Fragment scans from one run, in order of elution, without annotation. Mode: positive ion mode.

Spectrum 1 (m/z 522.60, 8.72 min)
135.05(44), 156.89(64), 156.95(50), 210.62(51), 255.96(47), 301.21(44), 359.77(45), 427.29(48), 435.86(52), 437.08(43)
437.18(74), 490.32(49), 490.81(43), 518.31(45), 519.28(48), 519.45(48), 520.25(118), 520.57(79), 522.25(82), 522.32(45)
522.48(51), 522.60(999)

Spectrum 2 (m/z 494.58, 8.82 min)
119.09(104), 219.06(63), 220.94(79), 226.95(98), 235.12(68), 249.99(65), 270.31(74), 279.13(63), 288.93(155), 290.93(61)
362.78(65), 367.92(76), 423.76(65), 459.30(73), 466.24(74), 469.25(79), 484.72(93), 486.70(66), 491.35(69), 491.43(73)
494.57(999), 494.69(76)

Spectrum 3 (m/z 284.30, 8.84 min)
103.62(18), 106.85(19), 107.09(15), 108.08(16), 116.11(33), 119.24(14), 130.12(14), 139.11(14), 151.80(17), 151.85(19)
158.16(15), 191.11(16), 198.56(18), 200.88(15), 239.70(14), 240.90(14), 247.24(17), 248.25(14), 255.17(21), 259.84(15)
282.16(16), 284.29(999)

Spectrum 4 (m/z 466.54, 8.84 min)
97.11(62), 135.05(45), 145.12(41), 170.02(43), 173.65(59), 198.07(39), 218.92(45), 226.95(45), 238.89(58), 242.28(102)
257.15(46), 267.14(41), 313.17(52), 327.95(45), 330.83(44), 401.20(44), 405.22(43), 421.06(41), 443.10(39), 463.27(44)
463.33(40), 466.53(999)

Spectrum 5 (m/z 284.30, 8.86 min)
82.49(26), 97.10(30), 102.35(23), 110.35(21), 112.87(21), 126.11(26), 143.13(24), 163.16(23), 175.00(25), 218.53(21)
226.69(21), 227.70(23), 229.78(21), 239.67(23), 242.69(20), 247.24(21), 252.02(22), 261.62(26), 265.19(26), 268.30(21)
284.13(20), 284.29(999)

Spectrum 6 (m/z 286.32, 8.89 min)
61.82(41), 89.50(28), 122.06(26), 142.74(47), 148.87(36), 185.51(34), 186.83(36), 187.18(31), 190.03(34), 204.17(36)
208.25(30), 220.93(91), 228.23(39), 240.08(32), 249.07(29), 253.67(41), 268.30(30), 274.41(33), 284.29(379), 286.18(41)
286.26(31), 286.31(999)

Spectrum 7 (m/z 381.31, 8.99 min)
168.16(53), 175.96(43), 220.94(47), 221.14(64), 238.91(43), 242.93(49), 243.94(47), 255.22(60), 265.15(57), 284.23(51)
319.16(56), 333.88(50), 362.26(51), 364.78(54), 373.29(53), 379.17(77), 379.31(47), 381.10(61), 381.15(58), 381.30(999)
381.37(51), 381.42(66)

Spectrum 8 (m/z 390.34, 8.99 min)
141.80(104), 149.02(83), 164.45(77), 174.12(94), 227.11(98), 258.94(92), 293.91(73), 317.05(81), 331.18(96), 344.76(73)
352.33(77), 370.38(96), 382.37(73), 390.26(98), 390.34(999)

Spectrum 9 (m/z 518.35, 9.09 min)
158.96(376), 187.08(419), 208.05(430), 221.08(419), 226.95(387), 242.93(376), 253.02(398), 253.05(569), 285.02(591), 313.29(580)
316.21(505), 333.27(580), 386.18(451), 405.79(505), 456.74(483), 462.17(516), 486.77(408), 500.33(408), 515.36(398), 516.34(741)
516.38(440), 518.34(999)

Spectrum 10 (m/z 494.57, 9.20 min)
188.10(41), 196.87(47), 226.95(95), 288.93(182), 290.28(46), 294.23(39), 294.93(38), 298.98(44), 341.16(38), 426.96(51)
430.90(41), 451.21(41), 457.25(50), 466.23(42), 469.58(55), 471.12(41), 489.82(38), 491.30(40), 492.33(48), 492.55(76)
494.35(39), 494.57(999)

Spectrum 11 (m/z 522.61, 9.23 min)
108.06(24), 158.99(27), 252.87(20), 256.35(20), 269.17(24), 270.31(26), 320.87(23), 333.21(21), 368.21(21), 387.03(23)
392.62(27), 432.87(23), 456.84(32), 471.31(20), 482.21(19), 508.50(25), 519.34(31), 520.41(20), 520.58(19), 522.25(24)
522.60(999), 522.86(20)

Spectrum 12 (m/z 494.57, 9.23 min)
155.64(57), 158.97(73), 201.79(76), 212.91(65), 226.95(78), 236.17(45), 238.91(51), 239.16(58), 288.92(114), 289.91(45)
294.95(63), 356.91(48), 381.35(53), 382.29(46), 385.24(58), 425.13(49), 448.15(52), 455.13(65), 490.88(47), 492.34(54)
494.57(999), 494.66(83)

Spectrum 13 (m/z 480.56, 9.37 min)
167.07(110), 228.26(83), 243.35(81), 256.87(81), 258.29(77), 298.34(81), 310.82(79), 331.94(131), 343.22(81), 346.88(75)
385.22(92), 399.23(90), 480.41(92), 480.55(999)

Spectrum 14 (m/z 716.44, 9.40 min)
135.05(91), 158.05(101), 158.97(138), 220.94(87), 226.95(99), 240.09(95), 255.98(93), 288.91(89), 307.99(95), 357.15(80)
362.93(252), 371.18(93), 424.25(147), 430.91(178), 432.23(178), 443.25(116), 447.91(217), 466.80(101), 498.89(85), 686.42(87)
714.44(116), 716.43(999)

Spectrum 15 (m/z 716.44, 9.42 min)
158.96(26), 164.07(24), 226.95(67), 233.35(22), 242.92(28), 244.17(22), 304.90(39), 430.92(26), 432.23(31), 442.86(44)
460.23(23), 462.23(26), 509.16(22), 578.83(23), 626.28(23), 637.87(22), 680.44(31), 714.46(22), 714.63(25), 716.43(999)
716.51(31), 716.56(24)

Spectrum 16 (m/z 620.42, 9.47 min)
174.94(61), 202.85(69), 226.96(122), 279.89(62), 305.15(60), 320.18(71), 429.22(60), 518.33(62), 522.60(89), 565.92(75)
585.87(65), 596.65(86), 609.92(61), 610.41(71), 617.42(141), 617.46(83), 618.39(65), 618.43(94), 618.48(62), 620.41(999)
620.72(64), 620.82(90)

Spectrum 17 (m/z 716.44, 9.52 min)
90.99(54), 158.96(75), 216.10(41), 216.93(36), 220.93(40), 226.95(36), 253.22(41), 270.24(40), 279.20(48), 365.60(37)
378.32(46), 423.32(38), 439.43(42), 443.98(40), 460.22(110), 462.22(59), 495.40(42), 598.24(37), 606.47(38), 623.70(40)
714.43(47), 716.42(999)

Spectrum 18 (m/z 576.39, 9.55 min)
119.09(84), 135.08(84), 188.10(68), 226.95(96), 227.02(78), 234.67(89), 358.16(68), 371.16(69), 449.07(84), 472.30(68)
507.31(73), 540.85(68), 565.41(81), 565.88(86), 566.39(69), 566.42(74), 566.89(81), 573.38(231), 574.40(124), 576.38(999)
576.44(160), 576.51(71)

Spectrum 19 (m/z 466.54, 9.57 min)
59.05(12), 96.33(13), 122.22(13), 136.06(13), 145.72(13), 156.15(13), 214.18(27), 214.25(12), 225.99(14), 242.21(57)
270.24(42), 272.90(14), 278.55(14), 298.28(56), 299.28(40), 424.33(13), 426.19(12), 443.44(16), 463.78(13), 464.37(389)
466.38(22), 466.54(999)

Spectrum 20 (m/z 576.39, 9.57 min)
131.15(65), 144.08(72), 226.95(55), 251.04(64), 269.63(57), 270.24(76), 303.83(52), 310.92(52), 361.28(49), 380.28(77)
401.21(52), 418.92(48), 439.75(67), 440.87(77), 442.87(61), 540.33(72), 540.84(76), 565.89(48), 573.89(76), 574.42(116)
574.89(67), 576.38(999)

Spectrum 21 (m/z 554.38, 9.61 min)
179.18(53), 226.13(50), 226.95(98), 237.06(47), 254.13(57), 294.94(56), 299.16(63), 430.95(56), 464.19(49), 531.03(47)
543.38(47), 546.28(53), 551.26(57), 551.63(94), 551.82(62), 552.40(119), 552.81(49), 552.87(45), 554.06(53), 554.37(999)
554.65(63), 554.70(62)

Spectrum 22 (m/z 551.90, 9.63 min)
158.96(698), 198.02(808), 210.90(520), 226.95(657), 235.13(561), 245.79(602), 276.16(616), 343.20(561), 358.28(657), 369.19(657)
388.49(506), 391.52(643), 420.32(616), 528.50(630), 530.87(698), 533.93(739), 534.57(630), 541.42(575), 543.88(698), 548.84(534)
550.31(739), 551.89(999)

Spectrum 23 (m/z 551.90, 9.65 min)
175.13(500), 222.06(999), 263.12(599), 303.89(642), 327.85(514), 357.16(685), 423.26(571), 425.18(614), 434.77(599), 440.98(599)
475.33(542), 477.94(557), 496.83(500), 514.52(571), 521.22(528), 525.37(599), 535.00(514), 542.39(856), 543.87(728), 548.34(528)
549.44(500), 551.63(842)

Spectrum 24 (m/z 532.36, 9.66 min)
112.09(67), 144.08(81), 145.08(68), 175.13(77), 210.12(81), 219.17(70), 232.13(94), 232.64(80), 251.00(70), 292.91(80)
426.71(84), 430.91(90), 464.37(147), 488.80(74), 524.98(74), 528.05(77), 529.88(81), 530.52(134), 532.22(86), 532.26(130)
532.36(999), 532.63(88)

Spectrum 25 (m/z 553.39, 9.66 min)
163.11(58), 224.06(61), 234.18(56), 243.18(55), 330.79(53), 332.89(61), 337.27(53), 417.81(49), 442.29(53), 443.00(69)
485.51(58), 490.86(57), 503.97(86), 543.88(53), 550.61(79), 550.67(60), 551.35(51), 551.49(62), 551.82(55), 553.27(55)
553.38(999), 553.58(64)

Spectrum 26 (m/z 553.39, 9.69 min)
115.11(43), 129.09(49), 199.13(43), 220.93(44), 226.95(60), 236.17(49), 243.17(96), 301.72(42), 341.26(45), 346.12(51)
349.89(43), 399.21(45), 532.50(64), 533.92(57), 544.37(46), 545.80(45), 550.64(63), 550.91(96), 551.35(80), 551.39(104)
553.31(46), 553.38(999)

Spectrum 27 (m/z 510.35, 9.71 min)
133.09(62), 144.07(75), 306.89(84), 330.26(57), 358.27(57), 373.21(129), 394.17(54), 406.30(65), 425.36(70), 442.87(88)
446.82(54), 447.88(54), 452.23(66), 464.40(67), 499.35(61), 499.86(100), 507.87(73), 508.58(806), 508.81(66), 509.98(61)
510.35(999), 510.58(163)

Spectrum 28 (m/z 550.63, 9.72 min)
159.13(584), 177.11(630), 292.61(907), 293.16(615), 323.21(692), 350.96(599), 360.79(599), 384.35(876), 385.08(584), 392.23(676)
462.91(584), 488.21(584), 511.44(569), 518.34(799), 531.51(692), 542.90(630), 543.39(999), 547.35(784), 548.62(645), 550.29(615)
550.35(584), 550.85(799)

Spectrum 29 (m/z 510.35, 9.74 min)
232.14(95), 268.29(72), 285.31(73), 287.22(61), 308.90(77), 310.90(85), 315.80(65), 336.01(55), 336.81(61), 378.21(65)
441.32(66), 452.35(61), 453.76(70), 474.82(70), 499.86(82), 507.15(67), 508.33(59), 508.38(63), 508.58(497), 510.34(999)
510.57(110), 510.64(72)

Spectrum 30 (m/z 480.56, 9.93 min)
161.13(33), 205.16(38), 215.39(35), 226.95(42), 228.26(34), 242.93(38), 245.07(37), 288.93(38), 302.76(47), 329.30(34)
348.29(41), 368.19(33), 389.11(34), 413.26(41), 444.31(37), 444.80(41), 447.07(34), 478.25(35), 480.32(49), 480.40(33)
480.55(999), 480.79(35)

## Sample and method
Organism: Cyanobacteria
MS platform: maXis
Preparation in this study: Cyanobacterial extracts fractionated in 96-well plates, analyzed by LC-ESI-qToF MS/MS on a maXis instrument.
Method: LC-ESI-qToF MS/MS, maXis
Study: Cyanobacteria
